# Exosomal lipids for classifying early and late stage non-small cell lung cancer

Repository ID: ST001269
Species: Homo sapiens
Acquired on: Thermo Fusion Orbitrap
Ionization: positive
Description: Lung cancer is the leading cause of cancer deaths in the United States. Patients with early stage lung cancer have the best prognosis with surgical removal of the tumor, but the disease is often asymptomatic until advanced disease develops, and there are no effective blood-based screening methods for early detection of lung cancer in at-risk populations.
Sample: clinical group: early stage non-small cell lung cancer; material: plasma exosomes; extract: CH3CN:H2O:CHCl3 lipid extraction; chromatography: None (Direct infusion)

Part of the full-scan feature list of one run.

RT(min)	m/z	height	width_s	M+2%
4.32	361.327	9.7e4	188	-
4.32	879.741	8.8e4	172	-
4.41	371.316	1.5e5	140	-
4.41	315.204	9.4e4	48	-
4.41	848.770	9.0e4	188	-
4.41	584.473	8.5e4	75	-
4.41	202.107	8.2e4	119	-
4.68	372.101	2.7e5	194	-
4.68	900.802	8.2e4	102	-
4.77	750.559	9.2e5	27	-
4.77	792.606	6.8e5	27	-
4.77	932.726	3.4e5	22	-
4.77	768.537	2.8e5	22	-
4.77	332.331	1.7e5	135	-
4.77	556.367	1.6e5	140	-
4.77	806.621	1.4e5	32	-
4.77	256.300	1.4e5	194	-
4.77	741.554	1.1e5	135	-
4.77	758.222	9.7e4	183	-
4.77	541.348	9.5e4	194	-
4.77	547.351	8.3e4	48	-
4.77	369.199	7.2e4	65	-
4.77	505.174	6.8e4	65	-
4.86	316.212	1.1e7	81	-
4.86	599.390	7.4e6	194	4
4.86	415.212	5.3e6	194	3
4.86	202.180	3.8e6	194	-
4.86	701.619	2.6e6	194	-
4.86	272.186	2.3e6	194	-
4.86	753.614	1.9e6	194	-
4.86	441.788	1.9e6	194	-
4.86	302.196	1.9e6	194	-
4.86	440.410	1.7e6	194	-
4.86	300.199	1.5e6	194	-
4.86	713.422	1.4e6	194	6
4.86	384.772	1.4e6	194	-
4.86	286.274	1.3e6	194	-
4.86	468.441	1.2e6	194	-
4.86	540.426	1.2e6	194	-
4.86	694.496	1.1e6	135	-
4.86	486.362	1.0e6	140	-
4.86	737.546	9.9e5	194	-
4.86	568.457	9.1e5	194	-
4.86	416.228	9.1e5	194	-
4.86	243.183	8.8e5	194	-
4.86	462.147	7.6e5	194	-
4.86	258.279	7.4e5	194	-
4.86	765.578	6.4e5	27	-
4.86	346.222	6.3e5	194	-
4.86	609.325	5.5e5	194	12
4.86	289.293	5.0e5	194	-
4.86	258.170	4.8e5	135	-
4.86	778.590	4.7e5	54	-
4.86	467.244	4.7e5	194	-
4.86	298.310	4.5e5	194	-
4.86	427.252	4.4e5	194	-
4.86	360.324	4.0e5	194	-
4.86	676.682	3.9e5	194	-
4.86	529.399	3.7e5	194	-
4.86	504.328	3.7e5	140	-
4.86	431.247	3.6e5	194	-
4.86	699.406	3.4e5	194	-
4.86	376.233	3.3e5	194	-
4.86	220.146	3.1e5	194	-
4.86	617.356	3.0e5	140	-
4.86	271.282	3.0e5	194	-
4.86	583.879	2.9e5	194	-
4.86	300.326	2.9e5	194	-
4.86	874.786	2.7e5	194	-
4.86	419.775	2.7e5	194	-
4.86	279.093	2.7e5	194	-
4.86	686.628	2.5e5	194	-
4.86	474.233	2.5e5	194	-
4.86	490.265	2.5e5	194	-
4.86	983.875	2.5e5	194	-
4.86	743.433	2.4e5	194	-
4.86	503.887	2.3e5	172	-
4.86	526.361	2.3e5	194	-
4.86	682.654	2.3e5	194	-
4.86	345.238	2.2e5	194	-
4.86	362.298	2.2e5	194	-
4.86	396.332	2.2e5	194	-
4.86	357.215	2.1e5	194	-
4.86	461.258	2.1e5	140	-
4.86	360.202	2.1e5	194	-
4.86	586.378	2.0e5	172	-
4.86	221.170	2.0e5	135	-
4.86	434.780	1.8e5	86	-
4.86	373.098	1.8e5	194	-
4.86	755.620	1.7e5	188	-
4.86	517.903	1.7e5	135	-
4.86	318.218	1.7e5	140	-
4.86	716.401	1.7e5	172	-
4.86	850.543	1.7e5	172	-
4.86	670.468	1.6e5	194	-
4.86	752.623	1.5e5	140	-
4.86	582.458	1.5e5	92	-
4.86	652.419	1.5e5	129	-
4.86	469.327	1.5e5	92	-
4.86	615.385	1.4e5	172	-
4.86	610.489	1.3e5	135	-
4.86	376.313	1.3e5	194	-
4.86	363.261	1.3e5	172	-
4.86	459.298	1.3e5	92	-
4.86	372.220	1.3e5	97	-
4.86	670.510	1.2e5	65	-
4.86	877.805	1.2e5	194	-
4.86	337.235	1.2e5	70	-
4.86	681.637	1.2e5	188	-
4.86	345.231	1.2e5	156	-
4.86	610.184	1.1e5	194	-
4.86	506.325	1.0e5	140	-
4.86	446.239	1.0e5	194	-
4.86	698.541	1.0e5	200	-
4.86	659.412	9.8e4	140	-
4.86	328.357	9.7e4	194	-
4.86	344.207	9.6e4	194	-
4.86	873.774	9.5e4	145	-
4.86	666.434	8.5e4	183	-
4.86	291.195	7.9e4	48	-
4.86	442.336	7.8e4	108	-
4.86	429.260	7.5e4	151	-
4.86	336.175	7.4e4	172	-
4.86	252.166	7.1e4	59	-
4.86	702.413	6.6e4	97	-
4.86	652.500	6.5e4	32	-
4.86	603.341	6.3e4	38	-
4.95	663.454	6.1e6	194	9
4.95	604.370	3.4e5	75	-
4.95	829.799	2.7e5	194	-
4.95	388.128	2.2e5	188	-
4.95	463.801	1.6e5	194	-
4.95	640.393	1.2e5	194	-
4.95	698.499	1.2e5	194	-
4.95	459.270	1.1e5	194	-
4.95	230.248	1.1e5	194	-
4.95	228.196	1.0e5	194	-
4.95	898.786	7.2e4	59	-
4.95	657.593	6.6e4	145	-
4.95	834.754	6.5e4	92	-
5.04	498.901	5.4e5	188	-
5.04	634.876	3.8e5	178	-
5.04	702.864	2.9e5	65	-
5.04	167.070	1.8e5	135	-
5.04	770.851	1.1e5	151	-
5.04	540.889	9.8e4	178	-
5.30	428.255	9.0e4	135	-
5.48	371.101	1.2e6	200	-
5.48	758.570	4.3e5	194	-
5.48	445.120	4.2e5	194	20
5.48	536.165	3.6e5	194	18
5.48	355.070	3.2e5	194	-
5.48	286.310	2.6e5	194	-
5.48	604.354	2.3e5	43	-
5.48	504.389	2.1e5	86	-
5.48	1194.818	1.8e5	194	-
5.48	394.257	1.8e5	172	-
5.48	317.324	1.8e5	108	-
5.48	768.537	1.7e5	22	-
5.48	419.316	1.4e5	188	-
5.48	464.143	1.4e5	188	-
5.48	304.285	1.4e5	92	-
5.48	584.452	1.3e5	194	-
5.48	535.344	1.3e5	183	-
5.48	278.687	1.3e5	183	-
5.48	700.410	1.2e5	54	-
5.48	217.084	1.1e5	188	-
5.48	677.685	1.1e5	188	-
5.48	369.384	1.1e5	70	-
5.48	722.527	1.1e5	97	-
5.48	229.272	1.0e5	194	-
5.48	350.207	1.0e5	194	-
5.48	584.380	9.7e4	48	-
5.48	463.150	9.6e4	178	-
5.48	949.724	9.6e4	48	-
5.48	252.159	8.9e4	178	-
5.48	315.309	8.7e4	43	-
5.48	619.354	8.6e4	194	-
5.48	429.089	8.6e4	54	-
5.48	468.247	8.4e4	59	-
5.48	666.464	8.3e4	92	-
5.48	370.355	6.7e4	43	-
5.57	556.860	1.5e5	86	-
5.57	608.877	9.0e4	54	-
5.66	270.978	7.3e4	54	-
5.84	219.174	8.6e6	43	-
5.84	195.102	5.7e6	194	-
5.84	288.290	3.0e6	194	-
5.84	193.122	2.7e6	22	14
5.84	279.232	1.9e6	22	-
5.84	244.263	1.8e6	102	-
5.84	235.169	1.5e6	194	-
5.84	529.462	1.4e6	38	6
5.84	221.154	1.2e6	22	-
5.84	764.574	1.2e6	22	-
5.84	388.254	1.1e6	54	-
5.84	432.280	1.0e6	54	-
5.84	548.504	8.9e5	27	-
5.84	442.290	8.9e5	194	-
5.84	476.307	8.5e5	48	-
5.84	344.228	8.4e5	54	-
5.84	316.321	8.1e5	194	-
5.84	300.202	6.2e5	54	-
5.84	272.295	5.9e5	125	-
5.84	251.201	5.8e5	22	-
5.84	520.333	5.4e5	54	-
5.84	179.107	5.0e5	22	-
5.84	239.149	4.7e5	22	-
5.84	209.117	4.4e5	22	-
5.84	578.514	4.1e5	22	-
5.84	314.305	3.9e5	194	-
5.84	249.185	3.4e5	22	-
5.84	256.175	3.4e5	54	-
5.84	692.480	3.2e5	22	-
5.84	180.138	2.6e5	38	-
5.84	738.550	2.6e5	194	-
5.84	283.190	2.5e5	22	-
5.84	779.593	2.4e5	86	-
5.84	473.399	2.4e5	38	-
5.84	560.328	2.2e5	48	-
5.84	599.396	2.0e5	22	-
5.84	239.128	2.0e5	22	-
5.84	629.401	1.9e5	22	-
5.84	225.112	1.9e5	22	-
5.84	504.296	1.8e5	22	-
5.84	607.391	1.6e5	194	-
5.84	626.484	1.6e5	113	-
5.84	277.180	1.5e5	194	-
5.84	648.380	1.5e5	54	-
5.84	283.175	1.4e5	54	-
5.84	907.714	1.4e5	48	-
5.84	564.447	1.4e5	22	-
5.84	417.218	1.2e5	27	-
5.84	411.431	1.2e5	92	-
5.84	203.143	1.2e5	48	-
5.84	285.170	9.7e4	22	-
5.84	271.274	8.5e4	97	-
5.93	202.078	5.9e6	199	-
5.93	694.496	1.3e6	54	10
5.93	255.159	4.3e5	22	-
5.93	446.254	3.8e5	22	-
5.93	564.359	3.5e5	54	-
5.93	489.304	3.4e5	22	-
5.93	362.759	2.9e5	194	-
5.93	268.263	2.5e5	108	-
5.93	186.222	2.4e5	200	-
5.93	516.302	2.4e5	48	-
5.93	223.133	2.3e5	22	-
5.93	513.354	2.3e5	54	-
5.93	241.143	2.2e5	22	-
5.93	371.228	2.1e5	54	-
5.93	271.154	2.0e5	22	-
5.93	272.258	2.0e5	43	-
5.93	472.275	1.9e5	43	-
5.93	768.537	1.8e5	27	-
5.93	608.385	1.8e5	108	-
5.93	277.216	1.8e5	22	-
5.93	333.204	1.8e5	22	-
5.93	948.721	1.7e5	22	-
5.93	237.149	1.6e5	22	-
5.93	299.185	1.6e5	22	-
5.93	384.311	1.5e5	22	-
5.93	340.285	1.5e5	22	-
5.93	654.515	1.5e5	22	-
5.93	251.164	1.5e5	48	-
5.93	230.175	1.4e5	194	-
5.93	253.180	1.3e5	103	-
5.93	354.300	1.2e5	92	-
5.93	608.473	1.2e5	48	-
5.93	689.694	1.1e5	43	-
5.93	291.195	1.1e5	22	-
5.93	428.249	1.0e5	194	-
5.93	652.500	1.0e5	22	-
5.93	520.421	1.0e5	135	-
5.93	424.306	7.7e4	156	-
5.93	216.123	7.4e4	54	-
5.93	598.432	7.2e4	65	-
6.02	203.085	4.8e5	199	-
6.31	204.089	8.8e3	23	-
6.31	202.080	2.3e3	23	-
6.41	202.078	6.6e5	18	-
6.69	569.460	1.9e5	27	-
6.69	610.326	6.2e4	38	-
6.78	647.459	1.5e6	135	-
6.78	265.196	7.4e4	54	-
6.78	370.355	6.6e4	54	-
6.78	253.180	6.1e4	43	-
6.78	719.854	5.7e4	59	-
6.87	768.537	1.6e5	81	-
6.87	428.254	8.8e4	32	-
6.87	569.433	7.7e4	75	-
6.87	550.511	7.3e4	54	-
6.87	1199.241	7.1e4	55	-
6.87	450.771	6.9e4	33	-
6.87	476.395	6.3e4	33	-
6.87	598.431	6.2e4	33	-
6.87	340.348	5.9e4	48	-
6.87	643.380	5.7e4	60	-
6.87	336.175	5.5e4	38	-
6.87	630.404	5.2e4	33	-
6.87	767.534	5.1e4	33	-
6.87	204.093	4.5e4	27	-
6.96	1199.101	8.3e4	43	-
6.96	666.464	6.9e4	44	-
6.96	669.441	6.5e4	49	-
6.96	474.287	6.2e4	38	-
6.96	467.348	5.2e4	44	-
6.96	884.575	5.1e4	44	-
7.05	601.192	6.8e4	59	-
7.05	618.360	6.1e4	60	-
7.05	357.067	6.0e4	124	-
7.05	257.247	5.4e4	54	-
7.05	553.459	5.3e4	44	-
7.05	492.884	5.0e4	59	-
7.14	316.212	8.6e6	60	-
7.14	548.504	1.0e6	103	-
7.14	193.122	9.4e5	114	-
7.14	279.232	7.2e5	145	-
7.14	221.154	4.7e5	108	-
7.14	251.201	2.6e5	140	-
7.14	569.461	2.4e5	32	-
7.14	686.418	1.8e5	119	-
7.14	876.801	1.7e5	113	-
7.14	209.117	1.6e5	135	-
7.14	649.466	1.5e5	135	-
7.14	582.465	1.1e5	48	-
7.14	626.303	1.0e5	48	-
7.14	163.112	1.0e5	135	-
7.14	770.851	9.7e4	59	-
7.14	239.128	8.4e4	81	-
7.14	283.190	8.3e4	129	-
7.14	349.178	8.3e4	65	-
7.14	1057.916	8.2e4	146	-
7.14	704.516	8.2e4	151	-
7.14	459.270	8.1e4	151	-
7.14	902.817	7.9e4	167	-
7.14	606.546	7.8e4	38	-
7.14	207.174	7.7e4	86	-
7.14	223.133	7.6e4	129	-
7.14	492.324	7.6e4	38	-
7.14	203.143	7.4e4	48	-
7.14	454.192	7.4e4	60	-
7.14	584.381	7.1e4	145	-
7.14	690.618	7.0e4	184	-
7.14	195.138	6.8e4	70	-
7.14	535.846	6.6e4	92	-
7.14	520.421	6.5e4	76	-
7.14	585.428	6.4e4	32	-
7.14	696.503	6.4e4	44	-
7.14	308.134	6.2e4	48	-
7.14	566.463	5.9e4	43	-
7.14	225.112	5.9e4	48	-
7.14	460.269	5.1e4	54	-
7.23	760.585	1.4e5	54	-
7.23	652.418	1.3e5	114	-
7.23	538.162	7.4e4	156	-
7.23	610.327	7.0e4	70	-
7.23	605.373	6.4e4	27	-
7.23	336.326	6.2e4	48	-
7.23	737.167	6.1e4	59	-
7.32	669.180	8.9e4	65	-
7.32	624.847	8.4e4	194	-
7.32	560.872	7.6e4	48	-
7.32	709.136	7.5e4	65	-
7.59	173.449	1.9e5	135	-
7.59	417.218	1.6e5	70	-
7.59	315.204	8.6e4	113	-
7.59	626.302	7.8e4	75	-
7.59	259.282	7.6e4	108	-
7.59	1199.066	7.4e4	43	-
7.59	424.306	6.7e4	124	-
7.77	328.357	6.9e4	48	-
7.77	474.287	6.5e4	65	-
7.77	568.367	6.3e4	124	-
7.77	455.166	5.9e4	102	-
7.86	316.212	1.1e7	48	-
7.86	600.394	1.6e6	167	-
7.86	278.186	3.4e5	113	-
7.86	569.460	2.8e5	48	-
7.86	599.397	2.3e5	86	-
7.86	751.562	2.2e5	118	-
7.86	489.304	1.9e5	135	-
7.86	792.606	1.8e5	92	-
7.86	768.537	1.6e5	54	-
7.86	760.585	1.4e5	70	-
7.86	425.775	8.9e4	81	-
7.86	1096.691	7.9e4	97	-
7.86	252.166	7.9e4	124	-
7.86	324.217	7.7e4	59	-
7.86	767.614	7.4e4	194	-
7.86	462.289	6.9e4	65	-
7.86	301.202	6.9e4	102	-
7.86	547.351	6.7e4	97	-
7.86	467.348	6.7e4	38	-
7.86	618.379	6.2e4	119	-
7.86	603.341	6.2e4	48	-
7.86	256.263	5.7e4	59	-
7.95	765.578	4.1e5	135	-
7.95	610.329	9.7e4	48	-
7.95	368.425	8.5e4	124	-
